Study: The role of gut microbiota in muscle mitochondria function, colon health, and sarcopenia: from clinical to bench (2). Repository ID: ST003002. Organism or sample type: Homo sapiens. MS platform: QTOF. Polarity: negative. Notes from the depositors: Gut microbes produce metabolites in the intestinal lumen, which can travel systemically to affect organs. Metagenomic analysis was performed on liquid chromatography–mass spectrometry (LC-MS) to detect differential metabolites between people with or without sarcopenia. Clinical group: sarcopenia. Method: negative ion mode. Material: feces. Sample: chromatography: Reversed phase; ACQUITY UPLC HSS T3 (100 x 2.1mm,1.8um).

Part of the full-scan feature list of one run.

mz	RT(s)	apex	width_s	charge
144.045	120	4.5e2	5	-
796.335	120	3.7e2	2	-
161.045	120	3.4e2	4	-
555.159	120	5.0e2	5	-
760.359	120	4.5e2	2	-
495.166	120	4.2e2	5	-
277.119	120	4.1e2	4	-
839.337	120	3.9e2	11	-
158.847	120	3.5e2	11	-
229.155	121	8.0e2	5	-
232.028	121	6.9e2	5	-
255.899	121	1.0e3	4	-
113.025	121	6.6e2	4	-
257.897	121	5.4e2	3	-
291.876	122	6.8e2	3	-
293.873	122	6.1e2	4	-
330.166	122	4.5e2	3	-
308.988	123	5.1e2	2	-
236.057	123	2.8e2	3	-
378.944	123	1.3e3	3	-
380.941	123	1.1e3	3	-
344.965	123	1.0e3	3	-
281.099	123	9.4e2	3	-
88.041	123	8.0e2	3	-
271.015	123	6.1e2	3	-
254.079	123	4.8e2	3	-
303.080	123	4.5e2	2	-
195.052	123	4.3e2	2	-
378.917	123	4.0e2	65	-
316.071	123	4.0e2	3	-
276.061	123	3.5e2	3	-
385.172	124	4.3e2	3	-
382.938	124	3.8e2	2	-
97.960	124	3.1e2	15	-
220.847	124	2.4e2	3	-
203.833	125	3.3e2	3	-
393.893	125	2.7e2	4	-
346.162	125	5.5e2	4	-
195.933	125	4.6e2	32	-
186.857	125	3.2e2	9	-
193.815	125	3.0e2	6	-
59.015	125	2.8e2	4	-
328.086	126	6.7e2	3	-
239.055	127	4.3e2	2	-
305.043	128	3.6e2	3	-
627.133	128	3.1e2	3	-
245.894	128	3.1e2	2	-
119.947	128	2.8e2	4	-
374.138	128	2.7e2	3	-
269.066	128	8.0e2	4	-
189.858	128	4.9e2	129	-
94.030	128	3.1e2	3	-
117.056	129	4.8e2	7	-
197.903	129	3.3e2	8	-
217.852	129	2.5e2	4	-
201.889	129	7.6e2	36	-
313.093	130	5.1e2	4	-
184.884	130	5.0e2	29	-
203.056	130	4.8e2	4	-
316.150	130	4.5e2	5	-
254.949	130	3.3e2	7	-
314.125	130	3.2e2	2	-
211.083	130	8.1e2	4	-
243.897	130	6.1e2	38	-
373.172	130	3.9e2	3	-
740.280	130	3.4e2	5	-
713.261	130	3.2e2	6	-
203.833	130	3.0e2	4	-
220.847	130	2.3e2	4	-
315.084	131	4.4e2	4	-
214.880	131	3.8e2	12	-
168.887	131	9.1e2	61	-
269.114	131	7.8e2	3	-
677.284	131	6.8e2	8	-
59.015	131	4.8e2	30	-
236.056	131	3.7e2	3	-
302.171	131	2.7e2	3	-
157.863	132	3.1e2	8	-
189.077	133	8.5e2	3	-
187.061	133	3.9e2	4	-
229.109	133	2.9e2	2	-
193.816	133	2.8e2	3	-
415.182	134	5.7e2	4	-
185.875	134	3.2e2	7	-
142.033	135	8.6e2	4	-
233.102	135	4.8e2	2	-
344.181	135	4.2e2	3	-
198.907	135	2.9e2	4	-
186.023	135	8.3e2	3	-
189.040	135	5.5e2	2	-
176.037	135	3.6e2	4	-
166.866	135	2.8e2	6	-
162.056	136	8.3e2	3	-
153.019	136	8.0e2	5	-
471.208	136	3.2e2	4	-
178.051	136	1.2e3	3	-
159.032	136	7.0e2	3	-
109.030	136	4.1e2	4	-
514.892	136	2.6e2	4	-
154.014	137	5.2e2	5	-
117.035	137	4.2e2	2	-
180.831	137	3.3e2	4	-
227.140	137	6.7e2	11	-
369.112	138	5.9e2	2	-
99.009	138	4.2e2	4	-
232.975	138	4.1e2	31	-
241.108	138	3.9e2	3	-
124.041	139	8.3e2	5	-
210.077	139	3.7e2	2	-
346.900	139	3.4e2	2	-
194.045	139	5.2e2	2	-
241.028	139	5.1e2	3	-
384.934	139	3.7e2	81	-
197.903	139	3.4e2	10	-
203.833	139	3.0e2	7	-
167.909	139	2.9e2	4	-
393.893	140	3.5e2	11	-
253.120	141	5.0e2	2	-
137.024	141	7.8e2	6	-
109.030	141	7.5e2	3	-
323.077	142	5.7e2	4	-
168.030	142	5.7e2	3	-
327.876	142	5.6e2	2	-
293.114	142	3.6e2	2	-
388.172	142	4.3e2	3	-
514.892	142	2.7e2	5	-
117.055	143	4.9e2	4	-
187.098	143	3.4e2	4	-
393.893	143	2.9e2	7	-
116.050	143	5.7e2	2	-
578.229	144	3.4e2	5	-
305.892	144	1.1e3	3	-
307.889	144	1.0e3	3	-
167.033	144	8.2e2	3	-
81.035	144	7.3e2	3	-
271.912	144	7.0e2	3	-
229.156	144	5.6e2	3	-
245.994	144	4.7e2	2	-
330.166	144	4.3e2	9	-
273.977	144	3.4e2	3	-
289.059	144	2.8e2	2	-
291.913	145	1.3e3	3	-
293.909	145	9.7e2	3	-
216.048	145	6.2e2	2	-
113.061	145	6.1e2	3	-
304.025	145	5.7e2	3	-
279.979	145	4.6e2	3	-
295.906	145	4.0e2	2	-
282.955	145	3.7e2	2	-
213.074	145	7.5e2	3	-
208.064	145	5.8e2	5	-
251.021	145	5.3e2	3	-
189.030	145	4.9e2	3	-
981.016	145	3.7e2	73	-
309.886	145	3.6e2	2	-
115.041	146	4.3e2	8	-
189.077	146	1.2e3	3	-
201.077	146	3.0e2	3	-
187.061	147	5.9e2	3	-
551.209	147	5.4e2	7	-
311.079	147	3.2e2	2	-
241.108	147	1.3e3	3	-
429.908	147	6.1e2	2	-
431.904	147	4.2e2	2	-
220.846	148	3.1e2	5	-
484.203	148	2.9e2	2	-
180.831	148	2.8e2	3	-
173.081	148	2.7e2	4	-
124.891	149	4.0e2	3	-
197.903	149	2.9e2	8	-
179.057	149	8.7e2	2	-
195.933	149	4.2e2	8	-
347.114	149	3.1e2	2	-
99.045	150	5.6e2	3	-
214.880	150	4.6e2	9	-
210.901	150	3.1e2	8	-
201.889	150	6.9e2	8	-
225.088	150	6.5e2	3	-
243.897	150	5.3e2	46	-
145.862	150	4.1e2	8	-
181.051	150	3.7e2	5	-
198.907	150	3.6e2	9	-
222.077	151	6.5e2	4	-
223.845	151	6.3e2	8	-
184.884	151	3.3e2	3	-
342.101	151	7.6e2	2	-
188.035	152	4.0e2	2	-
203.886	152	4.7e2	7	-
144.045	153	5.1e2	6	-
190.054	153	4.2e2	2	-
185.082	153	2.9e2	5	-
130.943	153	2.6e2	2	-
288.072	154	7.5e2	2	-
310.054	154	6.2e2	3	-
270.061	155	1.2e3	3	-
259.166	155	1.1e3	3	-
345.025	155	9.7e2	3	-
263.051	155	8.4e2	2	-
389.912	155	8.2e2	2	-
247.059	155	8.2e2	3	-
323.045	155	6.1e2	3	-
283.034	155	5.7e2	3	-
367.983	155	5.1e2	3	-
398.029	155	3.7e2	2	-
387.019	156	9.9e2	3	-
421.990	156	3.8e2	2	-
393.893	156	3.1e2	6	-
189.076	156	7.6e2	4	-
365.135	156	3.5e2	3	-
342.101	157	1.3e3	3	-
279.088	157	4.6e2	2	-
243.171	158	6.7e2	3	-
207.088	159	1.3e3	3	-
223.846	159	6.7e2	9	-
214.880	159	3.4e2	6	-
203.886	159	3.8e2	9	-
97.960	160	3.2e2	14	-
139.873	160	2.7e2	6	-
197.903	160	5.3e2	89	-
383.127	160	5.3e2	2	-
269.913	160	4.1e2	9	-
227.103	161	6.3e2	4	-
267.092	161	3.4e2	2	-
295.081	161	3.2e2	6	-
167.071	161	6.6e2	4	-
325.007	162	1.3e3	3	-
317.928	162	9.9e2	2	-
319.924	162	9.5e2	3	-
299.961	162	4.5e2	2	-
458.261	162	5.5e2	3	-
145.051	163	6.4e2	4	-
554.293	163	3.9e2	2	-
217.851	163	3.7e2	6	-
210.900	164	3.6e2	8	-
357.214	164	5.6e2	3	-
186.883	165	2.5e2	6	-
130.943	165	3.6e2	8	-
124.891	165	3.1e2	8	-
224.827	166	1.0e3	8	-
222.830	166	1.0e3	7	-
59.015	166	8.0e2	4	-
323.101	166	6.2e2	2	-
94.031	166	5.0e2	2	-
226.824	166	5.0e2	3	-
123.045	166	4.7e2	2	-
241.082	166	4.5e2	2	-
347.926	166	3.5e2	2	-
286.176	166	3.4e2	3	-
195.077	166	1.1e3	2	-
297.109	166	1.1e3	3	-
419.104	166	9.6e2	3	-
347.145	166	8.6e2	2	-
446.122	166	8.3e2	3	-
299.124	166	8.3e2	2	-
177.845	166	7.7e2	32	-
232.975	166	5.9e2	10	-
267.098	166	5.3e2	2	-
329.135	166	5.1e2	2	-
180.831	166	4.5e2	8	-
203.092	166	4.5e2	8	-
235.108	166	4.5e2	2	-
359.932	166	4.3e2	2	-
357.933	166	4.2e2	2	-
375.926	166	3.2e2	2	-
243.171	167	1.1e3	8	-
253.082	167	4.5e2	2	-
157.863	167	3.3e2	9	-
983.989	167	2.7e2	14	-
95.051	167	1.2e3	3	-
363.108	167	1.1e3	2	-
345.885	167	8.9e2	3	-
151.040	167	6.3e2	4	-
263.053	167	3.6e2	2	-
181.838	167	3.6e2	11	-
368.910	168	5.7e2	2	-
295.082	168	4.2e2	2	-
203.032	168	3.9e2	2	-
239.008	168	3.5e2	2	-
365.936	168	3.4e2	3	-
201.025	168	2.9e2	9	-
197.767	168	4.3e2	5	-
194.046	169	1.2e3	3	-
343.199	169	6.4e2	3	-
365.134	169	5.7e2	6	-
165.020	169	4.2e2	29	-
101.061	170	1.2e3	3	-
316.187	170	5.8e2	4	-
109.066	170	3.7e2	2	-
438.136	170	8.2e2	3	-
224.057	170	5.3e2	3	-
269.914	170	4.6e2	9	-
198.907	170	4.1e2	17	-
486.256	170	2.5e2	2	-
245.094	171	4.5e2	3	-
123.045	171	3.7e2	2	-
1036.994	171	2.4e2	5	-
210.900	171	3.9e2	2	-
185.082	171	3.5e2	13	-
381.156	172	1.2e3	2	-
184.884	172	4.7e2	24	-
300.192	172	4.6e2	5	-
119.948	172	3.2e2	4	-
145.862	172	4.9e2	75	-
113.061	172	4.4e2	3	-
358.197	173	1.1e3	4	-
955.967	173	2.8e2	3	-
286.177	173	4.8e2	5	-
139.873	174	3.1e2	7	-
295.081	175	9.6e2	3	-
313.050	175	4.4e2	2	-
195.933	175	5.2e2	23	-
214.880	175	3.9e2	7	-
232.118	176	6.9e2	2	-
146.082	176	5.1e2	2	-
97.960	176	3.0e2	5	-
215.083	176	1.1e3	3	-
216.033	176	1.0e3	4	-
261.125	176	4.6e2	6	-
363.940	177	2.7e2	2	-
368.883	177	1.0e3	3	-
147.033	177	6.0e2	2	-
251.030	177	5.6e2	3	-
188.035	177	4.9e2	2	-
366.887	178	1.1e3	3	-
349.138	178	3.2e2	2	-
119.018	178	1.1e3	3	-
344.182	178	4.4e2	3	-
201.025	178	3.5e2	5	-
201.077	179	6.9e2	3	-
279.858	179	5.3e2	3	-
281.856	179	5.0e2	2	-
172.098	179	3.3e2	2	-
243.171	180	4.4e2	4	-
154.062	180	5.1e2	2	-
356.109	181	1.1e3	4	-
282.073	181	8.3e2	3	-
282.122	181	4.9e2	2	-
201.113	182	7.5e2	4	-
82.071	182	6.3e2	3	-
346.093	182	5.6e2	3	-
438.166	182	5.5e2	2	-
137.025	182	4.5e2	11	-
225.112	182	4.4e2	2	-
136.071	182	3.4e2	2	-
268.059	182	1.2e3	4	-
303.032	182	9.3e2	3	-
265.084	182	5.8e2	3	-
403.934	182	4.9e2	2	-
367.171	182	4.9e2	2	-
203.092	183	8.7e2	3	-
241.041	183	7.5e2	3	-
325.958	183	4.4e2	2	-
327.956	183	3.9e2	3	-
344.182	183	6.3e2	4	-
365.126	183	3.8e2	2	-
341.071	183	3.8e2	2	-
181.050	184	5.6e2	2	-
363.117	184	4.2e2	3	-
115.077	184	3.8e2	2	-
217.851	184	3.6e2	36	-
139.872	184	2.9e2	4	-
243.124	185	4.7e2	6	-
181.839	185	2.4e2	3	-
169.049	185	6.7e2	2	-
245.034	185	6.4e2	3	-
97.066	185	5.8e2	3	-
435.130	185	3.6e2	3	-
289.071	186	4.6e2	2	-
166.866	186	3.4e2	3	-
399.038	187	7.8e2	3	-
151.040	187	6.7e2	4	-
158.082	187	4.0e2	2	-
277.155	187	3.5e2	2	-
233.893	187	3.2e2	2	-
313.877	187	3.1e2	2	-
214.880	188	2.9e2	7	-
426.154	189	7.2e2	3	-
184.883	189	3.7e2	11	-
291.989	190	3.0e2	4	-
413.103	190	4.9e2	2	-
473.098	190	4.9e2	2	-
229.050	191	1.0e3	6	-
273.040	191	4.2e2	4	-
197.765	191	4.0e2	2	-
955.968	191	3.3e2	6	-
223.842	191	7.9e2	63	-
220.061	192	1.1e3	3	-
516.212	192	4.5e2	2	-
187.098	192	4.1e2	45	-
119.037	192	3.0e2	12	-
475.088	192	2.9e2	3	-
269.914	192	2.7e2	4	-
198.907	192	4.3e2	7	-
245.895	192	3.2e2	8	-
209.082	193	4.7e2	2	-
287.104	193	3.3e2	2	-
119.947	193	3.0e2	4	-
254.949	193	2.9e2	3	-
983.989	193	2.6e2	4	-
124.891	193	2.7e2	3	-
